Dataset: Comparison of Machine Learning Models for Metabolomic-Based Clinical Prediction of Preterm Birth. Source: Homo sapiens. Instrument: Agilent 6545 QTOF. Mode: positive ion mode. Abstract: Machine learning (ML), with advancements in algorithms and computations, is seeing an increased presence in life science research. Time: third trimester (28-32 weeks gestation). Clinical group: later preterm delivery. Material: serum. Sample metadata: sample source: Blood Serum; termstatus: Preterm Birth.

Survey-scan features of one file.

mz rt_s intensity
607.401 537 1.0e3
244.129 537 4.9e2
278.208 537 1.0e3
72.937 537 3.0e2
221.151 537 2.9e2
241.177 538 1.1e3
425.213 538 1.0e3
380.254 538 5.4e2
70.493 538 3.5e2
243.941 538 3.3e2
305.910 538 3.1e2
226.951 538 2.8e2
622.388 538 2.7e2
191.179 538 2.9e2
209.189 539 6.4e2
395.229 539 4.6e2
542.333 539 3.4e2
851.394 540 8.4e2
234.149 540 4.9e2
235.166 540 3.3e2
119.086 540 4.3e2
227.082 541 5.8e2
852.398 541 4.5e2
253.631 541 7.6e2
498.307 541 6.1e2
520.823 541 2.6e2
187.586 541 2.5e2
323.160 541 5.3e2
563.375 542 1.3e3
490.289 542 6.7e2
295.189 542 4.8e2
156.966 542 3.1e2
159.964 542 2.8e2
286.310 542 3.7e2
250.177 542 3.5e2
186.186 542 3.6e2
176.143 544 1.4e3
126.960 544 4.0e2
476.294 544 9.0e2
239.162 544 3.0e2
